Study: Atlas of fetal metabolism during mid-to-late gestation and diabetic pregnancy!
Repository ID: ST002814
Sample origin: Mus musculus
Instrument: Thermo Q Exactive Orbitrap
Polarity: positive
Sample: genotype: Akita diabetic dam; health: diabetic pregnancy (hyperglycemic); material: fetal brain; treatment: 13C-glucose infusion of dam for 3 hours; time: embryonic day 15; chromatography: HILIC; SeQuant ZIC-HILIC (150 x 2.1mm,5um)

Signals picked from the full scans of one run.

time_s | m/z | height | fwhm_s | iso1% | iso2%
1270 | 228.9503 | 9.3e3 | 160 | - | -
1270 | 419.8918 | 6.0e3 | 146 | - | -
1270 | 334.9603 | 5.7e3 | 73 | - | -
1273 | 184.9611 | 8.4e3 | 156 | - | -
1273 | 212.0689 | 5.6e3 | 46 | - | -
1273 | 279.0926 | 4.6e3 | 66 | - | -
1273 | 154.9900 | 4.5e3 | 42 | - | -
1277 | 212.1746 | 6.2e4 | 17 | - | -
1277 | 178.9684 | 1.3e4 | 153 | - | -
1277 | 196.9666 | 1.2e4 | 163 | - | -
1277 | 419.9142 | 6.5e3 | 142 | - | -
1277 | 316.9903 | 5.3e3 | 139 | - | -
1277 | 104.0989 | 4.9e3 | 62 | - | -
1280 | 212.1036 | 3.6e4 | 245 | - | -
1280 | 219.9824 | 3.3e4 | 163 | - | -
1280 | 180.0441 | 2.6e4 | 218 | - | -
1280 | 340.9149 | 2.2e4 | 160 | - | -
1280 | 216.0476 | 1.4e4 | 167 | - | -
1280 | 422.8633 | 1.2e4 | 173 | - | -
1280 | 102.0132 | 8.0e3 | 225 | - | -
1280 | 282.9245 | 6.4e3 | 153 | - | -
1280 | 437.9238 | 6.0e3 | 121 | - | -
1280 | 180.9638 | 4.8e3 | 150 | - | -
1280 | 223.9539 | 3.7e3 | 73 | - | -
1280 | 277.9692 | 3.6e3 | 42 | - | -
1280 | 541.0415 | 3.6e3 | 21 | - | -
1284 | 212.0596 | 4.4e4 | 69 | - | -
1284 | 378.8996 | 2.3e4 | 177 | - | -
1284 | 300.9223 | 1.5e4 | 163 | - | -
1284 | 275.9775 | 6.2e3 | 153 | - | -
1284 | 223.9795 | 5.0e3 | 150 | - | -
1284 | 260.9426 | 4.7e3 | 129 | - | -
1284 | 250.9328 | 4.5e3 | 88 | - | -
1284 | 585.9892 | 3.8e3 | 25 | - | -
1284 | 177.0857 | 3.8e3 | 31 | - | -
1287 | 273.9594 | 6.6e4 | 167 | - | -
1287 | 142.0054 | 2.0e4 | 167 | - | -
1287 | 384.9044 | 8.1e3 | 153 | - | -
1287 | 203.9933 | 5.2e3 | 118 | - | -
1291 | 198.0007 | 3.6e4 | 170 | - | -
1291 | 138.0704 | 6.9e3 | 194 | - | -
1291 | 251.9928 | 6.0e3 | 97 | - | -
1291 | 212.0487 | 5.8e3 | 21 | - | -
1291 | 191.0272 | 5.2e3 | 132 | - | -
1291 | 240.9180 | 5.1e3 | 104 | - | -
1291 | 151.0864 | 3.8e3 | 24 | - | -
1294 | 274.9433 | 2.0e4 | 163 | - | -
1294 | 277.9569 | 1.4e4 | 170 | - | -
1294 | 215.9731 | 1.1e4 | 153 | - | -
1294 | 84.0449 | 5.4e3 | 211 | - | -
1294 | 153.1271 | 5.1e3 | 125 | - | -
1294 | 96.0240 | 4.6e3 | 118 | - | -
1294 | 127.0753 | 3.9e3 | 38 | - | -
1294 | 172.1096 | 3.9e3 | 73 | - | -
1294 | 118.0820 | 3.7e3 | 38 | - | -
1298 | 462.8818 | 4.3e3 | 122 | - | -
1298 | 226.1071 | 4.3e3 | 35 | - | -
1301 | 118.1004 | 5.4e3 | 65 | - | -
1301 | 325.9597 | 5.1e3 | 129 | - | -
1301 | 198.9615 | 4.6e3 | 42 | - | -
1301 | 244.9326 | 4.4e3 | 21 | - | -
1301 | 300.2010 | 4.1e3 | 45 | - | -
1301 | 204.1595 | 4.0e3 | 42 | - | -
1301 | 123.0071 | 3.7e3 | 38 | - | -
1305 | 164.0666 | 7.9e4 | 214 | 5 | -
1305 | 351.9365 | 4.8e4 | 177 | - | -
1305 | 251.9776 | 2.7e4 | 173 | - | -
1305 | 163.0291 | 2.5e4 | 229 | - | -
1305 | 269.0040 | 2.0e4 | 167 | - | -
1305 | 212.0517 | 1.6e4 | 127 | - | -
1305 | 162.0451 | 1.5e4 | 242 | - | -
1305 | 157.0283 | 1.3e4 | 180 | - | -
1305 | 212.1207 | 1.2e4 | 62 | - | -
1305 | 274.9588 | 8.5e3 | 157 | - | -
1305 | 180.0026 | 8.2e3 | 153 | - | -
1305 | 155.9899 | 7.8e3 | 164 | - | -
1305 | 124.0412 | 7.1e3 | 181 | - | -
1305 | 337.9398 | 6.7e3 | 142 | - | -
1305 | 403.9368 | 6.5e3 | 149 | - | -
1305 | 471.8823 | 5.2e3 | 139 | - | -
1305 | 203.0061 | 5.1e3 | 132 | - | -
1305 | 101.0600 | 5.1e3 | 76 | - | -
1305 | 243.1369 | 5.0e3 | 132 | - | -
1305 | 348.9778 | 4.9e3 | 114 | - | -
1305 | 161.0499 | 4.1e3 | 48 | - | -
1305 | 169.0468 | 4.1e3 | 38 | - | -
1305 | 299.3048 | 4.0e3 | 65 | - | -
1305 | 192.1593 | 4.0e3 | 69 | - | -
1308 | 212.0141 | 4.9e4 | 24 | - | -
1308 | 274.9934 | 3.2e4 | 180 | - | -
1308 | 257.9668 | 7.3e3 | 156 | - | -
1308 | 260.9970 | 7.2e3 | 160 | - | -
1308 | 217.0064 | 4.9e3 | 114 | - | -
1308 | 189.1227 | 4.4e3 | 69 | - | -
1308 | 353.9337 | 3.8e3 | 41 | - | -
1308 | 104.0824 | 3.7e3 | 31 | - | -
1312 | 188.0241 | 6.7e3 | 194 | - | -
1312 | 112.0759 | 4.3e3 | 76 | - | -
1312 | 347.9650 | 3.6e3 | 45 | - | -
1315 | 174.0131 | 7.0e3 | 160 | - | -
